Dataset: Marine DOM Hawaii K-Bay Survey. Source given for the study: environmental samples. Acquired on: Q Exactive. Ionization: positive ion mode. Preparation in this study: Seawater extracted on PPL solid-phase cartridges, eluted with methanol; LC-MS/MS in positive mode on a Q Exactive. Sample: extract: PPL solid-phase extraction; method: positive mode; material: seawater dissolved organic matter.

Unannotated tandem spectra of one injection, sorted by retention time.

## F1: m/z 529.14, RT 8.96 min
80.9989  1 / 84.9599  7 / 94.9392  1
197.0131  2 / 207.0333  4 / 225.0435  31
226.0464  2 / 243.0535  15 / 251.0226  33
252.0261  3 / 269.0329  49 / 270.0365  6
280.1936  1 / 287.0411  2 / 307.0482  100
308.0517  16 / 325.0592  63 / 326.0638  9
348.0747  2 / 447.0470  1

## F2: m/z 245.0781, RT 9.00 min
88.0758  4 / 106.0860  3 / 153.9943  3
210.1153  3 / 228.2323  3 / 245.0783  100

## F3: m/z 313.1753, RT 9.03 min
79.0546  2 / 84.9600  2 / 91.0545  3
95.0853  2 / 119.0085  2 / 121.1009  3
125.0968  2 / 139.0933  2 / 194.8156  2
240.1227  3 / 313.1764  100

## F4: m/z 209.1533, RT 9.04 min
84.9598  14 / 85.9632  2 / 86.9559  1
86.9640  1 / 95.0854  1 / 102.9703  4
105.0696  1 / 109.1011  1 / 117.9596  1
120.9805  1 / 125.9861  2 / 126.9895  1
133.1013  1 / 143.9971  3 / 145.0002  2
149.0593  1 / 150.0663  10 / 151.0384  2
168.0769  6 / 186.9649  1 / 192.1017  5
194.1296  3 / 209.1536  100

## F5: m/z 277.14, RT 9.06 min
81.0701  4 / 107.0856  4 / 131.0854  5
135.0809  3 / 164.0825  4 / 165.0912  17
177.0898  3 / 179.1065  8 / 183.9114  3
189.0910  13 / 189.1272  4 / 203.1061  8
213.1274  4 / 213.9227  37 / 215.1075  6
217.1229  7 / 231.1381  37 / 232.1404  7
235.1692  100 / 236.1724  22 / 236.9390  5
259.1322  21 / 259.1682  5 / 268.2863  3
277.1425  21

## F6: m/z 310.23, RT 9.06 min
81.0701  5 / 95.0854  5 / 107.0859  5
110.0580  7 / 123.1165  4 / 126.1088  4
133.1012  4 / 137.0961  4 / 286.9208  9
310.2346  100

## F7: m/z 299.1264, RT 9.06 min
90.0862  5 / 93.0700  6 / 95.0862  7
105.0703  6 / 109.1012  8 / 119.0856  7
145.1011  8 / 171.1169  5 / 187.1472  6
192.7737  5 / 258.9028  11 / 259.1320  5
277.0722  7 / 281.1526  8 / 295.0830  9
299.1250  100

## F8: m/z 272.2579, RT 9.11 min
81.0702  1 / 86.0601  2 / 87.0680  2
95.0854  1 / 100.0757  77 / 101.0789  6
104.0707  3 / 231.1366  4 / 254.2473  14
255.2514  3 / 272.2581  100

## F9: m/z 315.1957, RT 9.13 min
81.0702  5 / 93.0698  7 / 95.0854  7
97.0648  5 / 105.0695  5 / 107.0854  5
109.1014  8 / 119.0858  14 / 121.1008  7
131.0852  5 / 133.1012  7 / 145.1013  8
147.1166  8 / 157.1016  5 / 159.1172  22
171.1161  6 / 173.1333  5 / 209.1328  6
211.1476  6 / 237.1277  5 / 241.1954  5
251.1791  24 / 269.1904  10 / 279.1723  5
297.1508  8 / 297.1841  100 / 298.1872  29
315.1946  83

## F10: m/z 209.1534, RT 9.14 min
81.0698  1 / 84.9598  49 / 85.9631  6
86.9558  6 / 86.9641  2 / 95.0856  2
102.0240  1 / 102.9703  8 / 105.0703  1
107.0856  2 / 109.0652  2 / 120.9807  4
125.9861  4 / 126.9897  2 / 139.1234  1
143.9971  13 / 145.0001  6 / 145.9913  1
146.0293  2 / 150.0663  37 / 151.0388  9
151.0703  1 / 151.1124  2 / 167.1541  2
168.0767  21 / 192.1021  18 / 193.1221  2
209.1537  100

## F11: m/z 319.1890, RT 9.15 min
80.9480  8 / 91.0543  34 / 91.9277  8
93.0701  14 / 95.0854  12 / 107.0858  8
109.1015  11 / 113.0596  12 / 119.0854  8
133.1019  8 / 135.1169  7 / 157.1011  7
159.1163  9 / 165.0897  7 / 171.1168  7
173.1318  11 / 185.1318  9 / 203.1045  9
217.1216  9 / 245.1177  9 / 270.1757  9
273.1498  8 / 273.1852  27 / 283.2042  8
301.1793  25 / 301.2150  8 / 302.2162  8
319.1936  100

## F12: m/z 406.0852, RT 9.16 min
87.0441  3 / 91.0541  2 / 109.1015  3
125.0599  3 / 135.0800  2 / 145.1004  2
150.9689  2 / 151.0756  3 / 238.8368  2
238.8639  2 / 246.1469  25 / 247.1491  5
264.1565  4 / 278.1722  100 / 279.1767  31
389.1941  3

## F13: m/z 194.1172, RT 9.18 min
107.0490  4 / 135.0440  57 / 136.0475  6
194.1175  100

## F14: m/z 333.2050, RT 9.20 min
93.0701  15 / 95.0855  55 / 99.0438  13
105.0697  19 / 107.0856  23 / 109.1014  18
111.0798  13 / 119.0856  16 / 121.1011  24
123.0802  17 / 133.1008  16 / 145.1014  13
161.0963  14 / 177.0919  13 / 185.1324  14
187.1123  13 / 205.1226  12 / 227.1420  16
231.1379  14 / 234.1464  17 / 271.1684  22
273.1866  13 / 297.1835  14 / 299.1620  16
315.1952  40 / 316.1986  15 / 317.1743  50
333.2052  100

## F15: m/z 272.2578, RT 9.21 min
86.0602  1 / 87.0679  1 / 100.0757  77
101.0789  5 / 104.0706  3 / 254.2476  8
255.2516  2 / 272.2581  100

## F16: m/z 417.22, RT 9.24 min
95.0859  3 / 105.0701  2 / 109.1012  3
123.9103  2 / 145.1014  2 / 151.0745  2
192.0605  2 / 236.1488  8 / 339.1921  3
357.2039  78 / 358.2075  27 / 395.0251  2
417.2254  100

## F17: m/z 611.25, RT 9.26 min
91.9257  2 / 113.0597  91 / 114.0632  3
119.8725  1 / 133.0639  2 / 155.0698  2
155.1440  2 / 164.0227  1 / 173.0810  3
173.0956  2 / 184.0726  2 / 295.2643  2
499.1976  3 / 539.2224  16 / 540.2274  6
572.3274  2 / 611.2463  100

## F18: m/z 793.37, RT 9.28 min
91.9255  2 / 107.0705  4 / 114.0594  2
122.0495  2 / 184.0736  3 / 219.0778  2
281.1129  7 / 465.3579  3 / 535.8396  2
553.4143  3 / 647.4425  2 / 665.4623  30
666.4594  15 / 793.3716  100

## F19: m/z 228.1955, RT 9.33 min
81.0700  41 / 83.0857  39 / 85.0649  6
93.0699  13 / 95.0855  100 / 96.0888  9
97.0648  9 / 97.1012  29 / 105.0699  7
107.0855  9 / 109.1012  66 / 110.1045  6
111.0804  11 / 119.0855  17 / 121.1012  6
123.1167  8 / 133.1011  22 / 135.1167  6
137.0961  8 / 147.1168  12 / 149.1326  7
151.1481  11 / 175.1481  66 / 176.1515  12
193.1586  26 / 194.1620  5 / 211.1693  8
228.1961  11

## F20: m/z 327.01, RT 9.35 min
95.0855  1 / 98.9842  100 / 174.9922  21
251.0000  4

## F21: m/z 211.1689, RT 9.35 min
79.0544  10 / 81.0701  49 / 83.0856  33
85.0649  8 / 88.9526  26 / 91.0542  13
93.0699  23 / 95.0855  100 / 97.0648  17
97.1011  22 / 105.0699  15 / 107.0854  18
109.1012  56 / 111.0803  12 / 119.0856  27
133.1012  28 / 135.1166  9 / 137.0961  9
147.1167  11 / 147.9897  11 / 149.1331  13
151.1481  18 / 175.0505  8 / 175.1482  59
176.1514  12 / 193.0614  14 / 193.1588  23
211.1684  18

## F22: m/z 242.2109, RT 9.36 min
79.0544  4 / 81.0701  16 / 83.0857  9
91.0542  4 / 93.0699  9 / 95.0856  26
96.0888  3 / 97.0649  3 / 97.1012  4
100.0755  2 / 105.0699  4 / 107.0855  5
109.1012  17 / 111.0804  4 / 119.0856  7
121.1009  3 / 123.1166  2 / 133.1012  8
147.1171  4 / 149.1325  3 / 175.1482  12
176.1513  2 / 192.1747  4 / 193.1592  6
210.1853  27 / 211.1883  6 / 225.1851  10
242.2114  100

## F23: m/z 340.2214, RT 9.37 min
95.0856  4 / 96.0886  2 / 109.1014  3
111.0067  2 / 119.0852  2 / 133.1016  3
157.1007  2 / 159.9645  2 / 165.0918  2
175.0501  10 / 191.0438  2 / 193.0608  100
194.0643  15 / 211.0715  61 / 211.1476  2
212.0749  7 / 213.1424  4 / 229.0820  7
253.1183  15 / 295.1655  2 / 300.1945  2
305.2095  2 / 324.2906  7 / 340.2188  2

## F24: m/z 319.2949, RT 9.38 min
81.0700  3 / 83.0856  2 / 93.0700  2
95.0855  5 / 105.0699  1 / 107.0855  3
109.1013  5 / 113.0597  4 / 114.0629  3
119.0856  2 / 133.1011  4 / 147.1167  2
175.1484  4 / 193.1585  2 / 210.1853  16
211.1895  3 / 225.1848  3 / 238.2168  1
242.2115  100 / 243.2149  22 / 255.2428  8
301.1792  1 / 301.2150  2

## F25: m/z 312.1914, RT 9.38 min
95.0853  1 / 175.0504  9 / 176.0534  2
193.0608  100 / 194.0643  12 / 211.0714  48
212.0746  6 / 229.0822  3 / 253.1183  7
254.1193  1 / 271.1684  2 / 295.1667  2
312.1934  1

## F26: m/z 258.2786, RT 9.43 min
76.0760  3 / 80.9477  2 / 81.0697  3
83.0857  15 / 85.1014  4 / 93.0699  2
95.0495  2 / 95.0853  4 / 97.1012  16
109.1015  2 / 111.1167  4 / 157.1013  2
159.1162  2 / 171.1170  2 / 213.1626  2
214.1268  3 / 240.2684  30 / 241.2714  9
258.2788  100

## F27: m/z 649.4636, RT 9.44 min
76.9679  1 / 102.0579  1 / 283.0078  1
367.2443  1 / 487.2868  16 / 488.2897  2
521.2495  2 / 649.4633  100

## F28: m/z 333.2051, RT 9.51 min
81.0699  5 / 93.0699  4 / 95.0854  15
97.0650  4 / 105.0698  5 / 107.0858  5
109.1013  6 / 121.1012  10 / 133.1010  6
135.0803  5 / 135.1165  6 / 143.0340  6
147.1167  4 / 157.1012  5 / 159.1167  5
161.0957  4 / 171.1176  4 / 197.1319  5
225.1633  4 / 243.1734  5 / 255.1748  6
271.1687  17 / 287.1996  6 / 299.1628  12
315.1949  18 / 316.1963  5 / 317.1743  100
333.2041  49

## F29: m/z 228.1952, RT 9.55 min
81.0700  40 / 83.0856  37 / 85.0649  7
93.0700  12 / 95.0855  100 / 96.0888  8
97.0648  10 / 97.1012  31 / 105.0698  6
107.0855  8 / 109.1012  63 / 110.1044  7
111.0805  10 / 119.0855  18 / 121.1010  6
123.0803  6 / 123.1167  9 / 133.1011  21
135.1165  6 / 137.0960  8 / 147.1168  12
149.1324  8 / 151.1479  11 / 175.1481  64
176.1514  12 / 193.1585  26 / 211.1693  8
228.1961  12

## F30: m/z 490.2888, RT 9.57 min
81.0701  4 / 83.0858  2 / 85.1013  5
86.0965  30 / 87.0998  2 / 89.0598  1
95.0856  8 / 97.1011  3 / 103.0754  1
104.1070  3 / 109.1012  4 / 111.1168  2
123.1169  2 / 137.1319  1 / 146.9817  100
147.9851  3 / 164.9922  1 / 211.2057  3
229.2157  3 / 285.2419  50 / 286.2455  12
307.2245  1 / 431.2169  58 / 432.2206  15
490.2903  27

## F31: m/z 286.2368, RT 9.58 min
81.0700  33 / 83.0856  35 / 93.0699  11
95.0855  79 / 96.0888  8 / 97.0648  9
97.1011  29 / 105.0698  7 / 107.0854  7
109.1011  56 / 111.0804  12 / 119.0854  20
123.1166  7 / 133.1010  24 / 135.1167  8
137.0960  10 / 147.1167  14 / 149.1325  9
151.1481  14 / 175.1480  95 / 176.1514  19
193.1585  57 / 194.1619  12 / 210.1851  28
211.1695  26 / 228.1957  100 / 229.1791  8
229.1991  20

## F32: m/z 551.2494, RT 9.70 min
89.0597  1 / 90.9768  1 / 104.1068  10
115.0368  9 / 124.1169  1 / 130.1351  1
133.0856  1 / 149.0210  6 / 184.0729  1
212.9832  1 / 230.9930  9 / 249.0047  7
325.2347  100 / 326.2382  27 / 341.0510  11
528.9695  1 / 533.2393  4 / 551.2469  11

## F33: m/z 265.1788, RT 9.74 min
87.0443  4 / 95.0855  2 / 105.0336  1
109.0649  1 / 109.1013  1 / 123.0806  1
128.9535  2 / 129.9876  3 / 133.1009  1
135.0437  5 / 135.0806  1 / 135.1166  1
145.1020  1 / 151.1117  1 / 159.1169  1
163.1118  3 / 189.1632  1 / 191.1066  9
192.1104  1 / 209.1174  12 / 210.1212  2
219.1745  8 / 220.1776  1 / 247.1335  1
247.1690  1 / 265.1796  100

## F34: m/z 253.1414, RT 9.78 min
81.0701  2 / 83.0858  2 / 91.0541  2
93.0698  2 / 95.0855  3 / 97.1012  2
105.0336  9 / 107.0856  3 / 114.0917  2
119.0855  2 / 126.0570  2 / 133.0642  1
166.8667  2 / 175.0754  100 / 176.0784  10
184.8885  7 / 193.1016  3 / 197.0981  1
204.1835  1 / 207.0807  11 / 208.0838  2
211.0939  10 / 220.0877  3 / 235.1118  97
236.1156  23 / 253.1414  76

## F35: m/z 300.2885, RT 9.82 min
85.1013  1 / 86.0602  1 / 87.0680  1
95.0855  1 / 100.0757  80 / 101.0791  5
104.0707  3 / 240.2318  1 / 259.1674  1
282.2787  10 / 283.2820  3 / 300.2891  100

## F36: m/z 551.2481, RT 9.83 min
115.0366  2 / 149.0208  5 / 184.0735  7
212.9828  2 / 230.9937  5 / 249.0031  6
325.2346  100 / 326.2381  25 / 341.0516  4
551.2487  12

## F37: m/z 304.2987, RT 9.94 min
91.0543  52 / 92.0575  4 / 212.2373  29
213.2407  5 / 304.2992  100

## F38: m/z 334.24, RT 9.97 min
81.0187  5 / 81.0702  2 / 94.0266  4
107.0857  2 / 109.1016  1 / 120.0808  30
121.0840  3 / 121.1011  2 / 123.0807  1
147.1171  1 / 161.1326  1 / 163.1120  1
191.1433  1 / 194.1156  4 / 204.1360  2
216.1355  2 / 218.1525  8 / 220.1319  2
234.1468  4 / 246.1464  100 / 247.1501  19
293.1510  3 / 296.3306  1 / 299.2007  4
316.2261  3 / 317.0003  1 / 317.2125  3
334.2360  42

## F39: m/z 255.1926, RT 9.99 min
255.1388  6 / 255.1930  100 / 255.2793  5

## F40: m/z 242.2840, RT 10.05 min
81.0700  1 / 85.1013  16 / 86.1048  1
95.0854  1 / 184.0758  1 / 186.0912  6
187.0950  1 / 197.1322  1 / 242.2843  100

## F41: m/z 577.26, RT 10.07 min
81.0701  4 / 86.0965  15 / 87.0442  3
89.0600  5 / 93.0707  3 / 95.0856  4
104.1071  5 / 107.0855  4 / 115.0367  3
117.0911  4 / 149.0601  3 / 184.0734  100
230.9940  4 / 238.9063  3 / 242.2838  11
255.0751  3 / 306.1339  3 / 316.7791  3
341.0482  3 / 351.2510  99 / 352.2552  22
429.3712  3 / 472.9226  3 / 577.2590  8

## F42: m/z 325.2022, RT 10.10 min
81.0701  8 / 83.0861  3 / 87.0442  3
93.0701  3 / 95.0855  8 / 107.0858  3
109.1009  3 / 111.0439  9 / 115.0392  3
117.0701  3 / 121.1009  4 / 131.0854  3
131.1070  3 / 135.1168  3 / 141.0911  3
147.1164  2 / 153.0545  10 / 191.1063  5
209.1173  100 / 210.1212  18 / 237.1120  99
238.1160  13 / 269.1381  21 / 270.1408  5
284.1526  3 / 293.1753  9 / 302.1641  4
308.2930  3

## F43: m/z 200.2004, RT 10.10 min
83.0857  1 / 85.1013  1 / 86.0602  1
88.0758  17 / 89.0791  1 / 95.0855  1
97.1012  1 / 100.0754  1 / 102.0914  10
103.0947  1 / 116.1070  3 / 130.1225  1
200.2008  100

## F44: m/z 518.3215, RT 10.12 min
81.0701  5 / 83.0858  3 / 85.1013  6
86.0965  29 / 87.0998  2 / 89.0598  1
95.0856  6 / 97.1012  2 / 104.1069  4
109.1012  4 / 123.1169  2 / 137.1325  1
146.9818  100 / 147.9850  2 / 239.2369  1
257.2473  2 / 313.2730  42 / 314.2764  11
335.2559  1 / 459.2481  50 / 460.2519  18
518.3220  25

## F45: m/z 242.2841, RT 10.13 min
85.1013  17 / 86.1045  1 / 201.2043  1
242.2842  100

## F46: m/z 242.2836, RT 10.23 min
85.1013  17 / 86.1046  1 / 99.1168  1
123.1169  1 / 242.2843  100

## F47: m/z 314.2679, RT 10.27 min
79.0545  9 / 81.0700  51 / 83.0857  41
93.0700  13 / 95.0856  64 / 97.1012  60
107.0856  20 / 109.1012  39 / 111.1169  30
119.0853  11 / 121.1012  34 / 123.1168  25
125.0961  13 / 133.1010  17 / 135.1169  19
137.1326  15 / 139.1117  17 / 147.1168  21
151.1116  12 / 161.1323  13 / 165.1273  11
203.1794  59 / 204.1829  13 / 221.1902  42
238.2164  41 / 239.2004  22 / 256.2271  100
257.2301  24

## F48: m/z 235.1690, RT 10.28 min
123.0440  2 / 179.1066  27 / 180.1099  4
235.1692  100

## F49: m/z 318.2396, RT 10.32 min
95.0855  1 / 109.1013  1 / 168.0934  1
205.1015  1 / 220.1247  1 / 223.1119  1
277.0042  1 / 304.0256  1 / 318.2401  100

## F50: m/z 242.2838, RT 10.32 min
85.1013  17 / 86.1047  1 / 95.0855  1
109.1011  1 / 242.2842  100

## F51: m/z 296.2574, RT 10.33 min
79.0545  12 / 81.0701  100 / 83.0856  37
93.0700  36 / 95.0855  98 / 97.1011  11
107.0853  42 / 109.1013  60 / 121.1012  68
123.1168  38 / 133.1013  29 / 135.1169  46
137.1326  23 / 142.1593  30 / 145.1010  20
147.1165  22 / 153.1276  30 / 159.1172  12
161.1328  12 / 163.1480  23 / 179.1437  11
233.2262  30 / 237.1271  23 / 243.2102  27
256.3005  11 / 261.2207  42 / 279.2316  92
296.2583  23
